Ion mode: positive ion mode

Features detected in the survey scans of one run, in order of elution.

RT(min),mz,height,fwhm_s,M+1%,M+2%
0.12,388.907,7.9e0,8,-,-
0.14,188.974,1.2e1,14,-,-
0.14,298.073,1.2e1,6,-,-
0.14,480.697,4.1e0,7,-,-
0.14,266.875,3.9e0,7,-,-
0.15,178.990,1.1e1,9,-,-
0.15,195.913,1.0e1,7,-,-
0.15,299.861,9.1e0,8,-,-
0.15,410.771,8.1e0,8,-,-
0.15,153.959,7.1e0,9,-,-
0.17,493.733,1.4e1,8,-,-
0.17,101.011,1.0e1,14,-,-
0.17,453.778,5.1e0,9,-,-
0.19,299.078,9.1e0,8,-,-
0.19,344.800,6.1e0,8,-,-
0.22,386.837,1.6e1,8,-,-
0.22,116.954,1.5e1,9,-,-
0.24,182.961,3.8e1,10,-,-
0.24,223.991,1.0e1,9,-,-
0.24,446.763,9.1e0,7,-,-
0.24,452.766,5.1e0,6,-,-
0.26,142.959,1.2e1,8,-,-
0.26,259.857,9.1e0,10,-,-
0.26,511.719,4.1e0,16,-,-
0.27,298.858,1.4e1,6,-,-
0.27,110.975,1.2e1,10,-,-
0.27,102.959,8.1e0,9,-,-
0.29,382.842,1.8e1,8,-,-
0.31,380.846,1.7e1,10,-,-
0.31,481.686,5.2e0,10,-,-
0.32,185.984,2.2e1,14,-,-
0.32,340.818,8.1e0,18,-,-
0.34,114.960,3.9e1,7,-,-
0.34,125.963,2.8e1,17,-,-
0.34,144.963,2.2e1,12,-,-
0.34,384.834,1.3e1,11,-,-
0.34,100.012,1.2e1,13,-,-
0.36,153.130,1.0e1,10,-,-
0.36,105.961,8.1e0,11,-,-
0.37,124.956,9.1e0,16,-,-
0.39,125.967,2.4e1,17,-,-
0.39,339.819,8.1e0,10,-,-
0.41,137.964,3.4e1,32,-,-
0.41,161.969,1.8e1,20,-,-
0.41,117.934,1.2e1,8,-,-
0.41,223.985,1.1e1,16,-,-
0.41,221.084,1.1e1,6,-,-
0.41,179.070,8.3e0,18,-,-
0.41,158.006,8.1e0,8,-,-
0.41,443.786,6.1e0,10,-,-
0.43,243.884,9.1e0,6,-,-
0.43,289.830,8.1e0,11,-,-
0.43,379.830,6.1e0,5,-,-
0.44,384.837,1.7e1,11,-,-
0.44,341.808,8.1e0,5,-,-
0.44,337.817,6.1e0,16,-,-
0.46,147.950,3.2e1,9,-,-
0.48,265.869,1.4e1,10,-,-
0.48,299.843,8.1e0,10,-,-
0.48,287.854,7.1e0,8,-,-
0.49,108.960,1.8e1,11,-,-
0.49,306.886,1.5e1,9,-,-
0.49,133.976,1.3e1,9,-,-
0.49,105.957,5.6e0,8,-,-
0.51,159.966,1.4e1,10,-,-
0.51,110.977,9.1e0,7,-,-
0.51,211.428,8.1e0,9,-,-
0.51,357.799,7.1e0,7,-,-
0.51,133.933,5.1e0,7,-,-
0.53,109.970,9.1e0,5,-,-
0.53,165.976,5.1e0,5,-,-
0.54,114.957,3.6e1,10,-,-
0.54,128.031,8.1e0,11,-,-
0.54,373.832,4.1e0,8,-,-
0.56,223.062,2.2e1,14,-,-
0.56,100.959,1.9e1,7,-,-
0.56,188.979,1.3e1,15,-,-
0.56,155.967,1.1e1,12,-,-
0.56,155.005,1.0e1,5,-,-
0.58,182.964,3.7e1,21,-,-
0.58,128.949,2.5e1,8,-,-
0.58,119.962,9.6e0,8,-,-
0.58,494.754,5.1e0,7,-,-
0.60,146.960,1.9e1,8,-,-
0.60,293.871,9.7e0,9,-,-
0.61,144.962,2.9e1,8,-,-
0.61,281.055,2.6e1,9,-,-
0.61,380.837,1.8e1,16,-,-
0.61,117.934,1.4e1,7,-,-
0.61,102.963,1.1e1,6,-,-
0.61,282.046,1.0e1,7,-,-
0.61,433.733,5.1e0,5,-,-
0.63,126.967,1.5e1,8,-,-
0.63,101.009,1.0e1,7,-,-
0.65,185.989,2.7e1,7,-,-
0.65,113.940,1.3e1,5,-,-
0.65,116.958,1.2e1,5,-,-
0.65,236.932,1.0e1,12,-,-
0.65,188.975,1.0e1,15,-,-
0.65,153.132,9.1e0,7,-,-
0.65,399.737,6.1e0,9,-,-
0.66,178.988,1.0e1,11,-,-
0.92,113.000,3.0e1,4,-,-
0.95,163.062,3.1e1,9,-,-
0.97,470.998,2.3e1,5,-,-
1.00,614.965,2.8e1,12,64,-
1.00,235.085,2.7e1,7,-,-
1.00,190.007,2.3e1,13,-,-
1.02,513.034,3.3e1,6,-,-
1.02,123.008,2.6e1,5,-,-
1.04,273.008,3.5e1,8,-,-
1.04,105.000,1.8e1,13,-,-
1.05,427.046,3.4e1,9,-,-
1.07,230.986,3.0e1,9,-,-
1.07,426.036,2.0e1,8,-,-
1.09,613.975,2.6e1,5,-,-
1.09,551.921,2.4e1,4,-,-
1.09,270.975,2.1e1,8,-,-
1.09,250.963,2.1e1,6,-,-
1.09,110.007,1.9e1,10,-,-
1.09,235.093,1.8e1,7,-,-
1.09,416.890,1.1e1,8,-,-
1.09,305.940,1.0e1,7,-,-
1.11,562.899,2.4e1,13,-,-
1.11,648.930,1.9e1,10,-,-
1.11,117.001,1.3e1,12,-,-
1.12,588.868,3.3e1,8,-,-
1.12,594.052,2.2e1,6,-,-
1.12,646.906,2.0e1,8,-,-
1.12,577.854,1.7e1,9,-,-
1.12,126.965,1.5e1,5,-,-
1.12,141.985,1.5e1,6,-,-
1.14,582.865,4.1e1,14,-,-
1.14,511.894,3.2e1,13,-,-
1.14,647.906,2.5e1,10,-,-
1.14,135.027,1.8e1,13,-,-
1.14,134.042,1.6e1,10,-,-
1.16,583.866,3.9e1,11,-,-
1.16,566.897,3.8e1,7,-,-
1.16,642.917,2.8e1,5,-,-
1.16,303.936,2.4e1,10,-,-
1.16,360.894,2.2e1,11,-,-
1.16,189.039,1.8e1,11,-,-
1.16,577.866,1.8e1,6,-,-
1.16,265.019,1.7e1,6,-,-
1.16,417.896,1.1e1,10,-,-
1.17,238.947,3.3e1,6,-,-
1.17,460.987,3.1e1,4,-,-
1.17,585.876,2.9e1,7,-,-
1.17,433.884,1.6e1,8,-,-
1.19,451.852,3.3e1,12,-,-
1.19,331.929,3.2e1,12,-,-
1.21,185.972,3.0e1,15,-,-
1.21,190.949,2.7e1,15,-,-
1.21,171.968,2.2e1,14,-,-
1.21,113.983,8.9e0,11,-,-
1.22,375.857,1.2e1,7,-,-
1.24,110.009,2.8e1,16,-,-
1.24,179.055,1.9e1,7,-,-
1.26,238.946,3.7e1,8,-,-
1.26,117.966,2.5e1,6,-,-
1.26,126.971,1.8e1,14,-,-
1.28,115.967,3.1e1,14,-,-
1.28,128.954,1.7e1,18,-,-
1.28,271.964,1.3e1,7,-,-
1.28,384.841,1.3e1,6,-,-
1.29,137.965,1.4e1,10,-,-
1.29,100.958,8.8e0,7,-,-
1.29,153.125,7.9e0,4,-,-
1.31,158.959,3.3e1,8,-,-
1.31,116.951,9.3e0,11,-,-
1.33,102.963,9.1e0,8,-,-
1.34,307.082,1.7e1,8,-,-
1.36,261.055,2.7e1,12,-,-
1.36,182.963,2.3e1,22,-,-
1.38,187.982,3.5e1,7,-,-
1.38,280.978,2.5e1,5,-,-
1.38,147.951,2.3e1,5,-,-
1.38,292.974,1.8e1,11,-,-
1.38,447.958,1.2e1,4,-,-
1.39,100.507,2.5e1,19,-,-
1.39,128.030,1.4e1,11,-,-
1.39,103.961,1.3e1,11,-,-
1.39,614.891,8.1e0,10,-,-
1.41,454.990,3.3e1,10,-,-
1.41,117.962,2.6e1,11,-,-
1.41,223.062,2.2e1,24,-,-
1.43,142.990,3.3e1,24,-,-
1.43,137.962,2.0e1,17,-,-
1.45,189.037,1.6e1,10,-,-
1.46,200.973,3.1e1,8,-,-
1.46,172.976,3.0e1,7,-,-
1.46,437.863,1.9e1,13,-,-
1.46,221.081,1.8e1,6,-,-
1.46,144.958,1.8e1,12,-,-
1.46,261.976,1.8e1,6,-,-
1.46,104.053,1.8e1,5,-,-
1.46,125.969,1.7e1,8,-,-
1.46,168.069,1.6e1,9,-,-
1.46,433.864,1.6e1,5,-,-
1.46,100.958,1.5e1,8,-,-
1.48,198.999,4.1e1,7,-,-
1.48,305.967,3.3e1,7,-,-
1.48,250.965,2.6e1,4,-,-
1.48,114.956,2.3e1,12,-,-
1.48,360.941,2.0e1,6,-,-
1.48,162.018,9.1e0,11,-,-
1.48,519.904,8.1e0,8,-,-
1.50,562.861,1.4e1,6,-,-
1.50,116.073,7.1e0,13,-,-
1.50,626.962,6.1e0,8,-,-
1.53,487.013,2.6e1,8,-,-
1.53,435.861,2.1e1,12,-,-
1.53,293.971,2.0e1,6,-,-
1.53,754.878,1.5e1,6,-,-
1.53,146.956,1.5e1,15,-,-
1.53,638.818,9.8e0,8,-,-
1.55,111.007,3.9e1,7,-,-
1.55,296.955,2.9e1,17,-,-
1.55,355.939,1.9e1,6,-,-
1.55,423.969,1.7e1,10,-,-
1.55,473.005,1.5e1,8,-,-
1.56,230.985,3.6e1,7,-,-
1.56,566.860,3.4e1,6,-,-
1.56,292.978,3.4e1,6,-,-
1.56,567.865,3.0e1,5,-,-
1.56,435.869,2.8e1,8,-,-
1.56,570.865,2.7e1,10,-,-
1.56,448.936,2.5e1,8,-,-
1.56,220.989,2.5e1,6,-,-
1.56,185.979,2.1e1,5,-,-
1.56,354.099,1.8e1,7,-,-
1.58,158.960,3.3e1,7,-,-
1.58,193.034,2.1e1,5,-,-
1.58,426.974,2.1e1,16,-,-
1.58,469.982,1.9e1,8,-,-
1.58,144.965,1.2e1,13,-,-
1.58,103.960,1.1e1,9,-,-
1.60,142.992,2.6e1,14,-,-
1.60,148.062,1.1e1,6,-,-
1.63,684.009,2.4e1,9,-,-
1.63,114.037,1.4e1,6,-,-
1.65,396.053,2.5e1,8,-,-
1.65,445.978,1.8e1,7,-,-
1.65,932.014,1.5e1,4,-,-
1.65,104.107,1.4e1,15,-,-
1.65,385.976,1.4e1,7,-,-
1.67,364.966,3.5e1,9,-,-
1.67,628.002,2.9e1,7,-,-
1.67,416.008,2.5e1,9,-,-
1.68,476.006,4.2e1,6,-,-
1.68,253.960,4.0e1,8,-,-
1.68,460.023,3.7e1,6,-,-
1.68,360.097,3.6e1,12,-,-
1.68,396.044,3.6e1,9,-,-
1.68,281.048,3.0e1,18,-,-
1.68,378.981,2.5e1,8,-,-
1.68,467.973,1.8e1,7,-,-
1.70,252.968,3.5e1,8,-,-
1.70,324.972,2.1e1,10,-,-
1.70,203.052,1.4e1,9,-,-
1.70,505.851,1.2e1,9,-,-
1.72,233.965,3.6e1,7,-,-
1.72,164.072,2.4e1,6,-,-
1.72,171.974,2.3e1,7,-,-
1.72,117.016,2.3e1,9,-,-
1.72,450.850,2.1e1,8,-,-
1.72,187.972,1.6e1,8,-,-
1.72,131.043,8.1e0,6,-,-
1.73,346.123,2.9e1,6,-,-
1.73,446.904,2.4e1,9,-,-
1.73,536.887,1.8e1,10,-,-
1.73,298.013,1.6e1,8,-,-
1.73,143.033,1.3e1,10,-,-
1.73,569.866,1.2e1,8,-,-
1.75,185.971,3.0e1,10,-,-
1.75,129.018,2.3e1,6,-,-
1.75,454.846,2.1e1,9,-,-
1.77,233.969,3.3e1,12,-,-
1.77,182.960,2.5e1,10,-,-
1.77,290.131,2.3e1,7,-,-
1.77,125.965,2.1e1,10,-,-
1.77,230.986,2.0e1,7,-,-
1.77,455.842,1.8e1,8,-,-
1.77,189.041,1.6e1,9,-,-
1.77,137.059,1.3e1,10,-,-
1.79,489.053,3.7e1,5,-,-
1.79,127.038,2.0e1,17,-,-
1.79,111.008,1.5e1,7,-,-
1.79,128.030,1.2e1,6,-,-
1.80,163.059,2.5e1,5,-,-
1.80,147.949,1.8e1,18,-,-
1.82,239.111,3.5e1,4,-,-
1.82,145.048,3.0e1,8,-,-
1.84,334.138,3.1e1,6,-,-
1.84,229.154,2.5e1,19,-,-
1.85,113.961,2.2e1,6,-,-
1.85,633.139,2.0e1,4,-,-
1.87,818.142,3.2e1,7,-,-
1.87,142.993,3.0e1,10,-,-
1.87,115.040,2.2e1,12,-,-
1.87,147.953,1.8e1,8,-,-
1.89,231.972,1.8e1,20,-,-
1.89,144.968,1.4e1,9,-,-
1.89,179.069,1.3e1,8,-,-
1.89,156.964,8.1e0,6,-,-
1.90,484.106,2.4e1,8,-,-
1.92,568.068,3.5e1,7,-,-
1.92,532.182,2.6e1,6,-,-
1.92,112.959,1.0e1,7,-,-
1.94,214.965,8.2e0,6,-,-
1.96,300.099,1.9e1,4,-,-
1.99,160.082,2.3e1,9,-,-
2.01,187.980,1.8e1,8,-,-
2.01,103.963,1.5e1,23,-,-
2.01,380.837,1.2e1,8,-,-
2.01,119.960,1.2e1,6,-,-
2.01,105.964,7.1e0,9,-,-
2.02,125.966,2.4e1,16,-,-
2.04,114.959,2.7e1,24,-,-
2.04,147.953,1.8e1,10,-,-
2.04,256.969,1.7e1,7,-,-
2.04,298.855,1.2e1,9,-,-
2.07,102.127,1.8e1,5,-,-
2.07,298.081,1.6e1,10,-,-
2.07,127.040,1.1e1,12,-,-
2.09,130.969,1.6e1,10,-,-
2.09,384.836,1.6e1,14,-,-
2.09,178.990,1.4e1,22,-,-
2.09,126.968,1.1e1,14,-,-
2.11,691.169,1.2e1,6,-,-
2.13,140.950,3.5e1,27,-,-
2.13,298.086,1.4e1,8,-,-
2.13,217.956,1.3e1,10,-,-
2.14,137.964,3.3e1,26,-,-
2.16,187.975,1.6e1,7,-,-
2.16,108.962,1.6e1,9,-,-
2.16,179.070,7.1e0,7,-,-
2.18,383.840,2.0e1,8,-,-
2.18,103.040,1.3e1,6,-,-
2.19,116.974,1.3e1,6,-,-
2.21,110.974,9.1e0,15,-,-
2.23,221.087,3.1e1,9,-,-
2.23,185.994,2.6e1,9,-,-
2.23,144.962,1.4e1,20,-,-
2.23,147.928,6.2e0,9,-,-
2.26,145.049,2.1e1,4,-,-
2.26,151.095,1.9e1,4,-,-
2.28,176.969,2.7e1,6,-,-
2.30,185.918,5.3e0,6,-,-
2.31,384.842,2.3e1,12,-,-
2.31,108.960,1.6e1,8,-,-
2.33,182.961,3.0e1,29,-,-
2.33,135.970,2.2e1,14,-,-
2.33,385.838,1.4e1,5,-,-
2.33,102.507,1.3e1,21,-,-
2.33,267.895,1.2e1,8,-,-
2.35,140.952,3.9e1,22,-,-
2.35,110.976,1.5e1,20,-,-
2.36,236.952,1.3e1,8,-,-
2.36,153.961,1.0e1,13,-,-
2.36,124.956,1.0e1,22,-,-
2.38,128.949,1.8e1,11,-,-
2.40,142.955,1.2e1,11,-,-
2.40,113.939,1.1e1,8,-,-
2.41,116.963,1.1e1,8,-,-
2.41,313.902,9.8e0,8,-,-
2.41,130.049,9.1e0,7,-,-
2.43,147.950,2.2e1,7,-,-
2.43,302.124,1.9e1,6,-,-
2.43,382.841,1.7e1,10,-,-
2.43,187.924,1.1e1,9,-,-
2.45,149.932,1.0e1,6,-,-
2.45,211.426,8.1e0,8,-,-
2.47,355.046,3.3e1,8,-,-
2.47,156.968,1.6e1,9,-,-
2.48,185.997,3.6e1,6,-,-
2.48,297.083,3.2e1,12,-,-
2.48,155.971,1.1e1,9,-,-
2.50,380.839,1.8e1,15,-,-
2.52,145.047,9.2e0,11,-,-
2.53,300.850,8.1e0,8,-,-
2.55,100.960,2.3e1,33,-,-
2.55,147.943,2.1e1,12,-,-
2.55,124.959,1.3e1,16,-,-
2.55,149.935,1.0e1,9,-,-
2.55,127.039,6.1e0,7,-,-
2.57,126.969,1.5e1,16,-,-
2.57,108.960,1.4e1,14,-,-
2.57,144.959,1.3e1,11,-,-
2.57,243.882,6.9e0,7,-,-
2.57,153.123,6.1e0,11,-,-
2.57,110.951,5.1e0,7,-,-
2.58,116.971,1.0e1,10,-,-
2.60,281.047,1.8e1,9,-,-
2.60,391.273,9.1e0,5,-,-
2.60,161.969,9.1e0,8,-,-
2.62,114.964,3.3e1,38,-,-
2.62,231.974,1.1e1,9,-,-
2.64,335.115,3.2e1,5,-,-
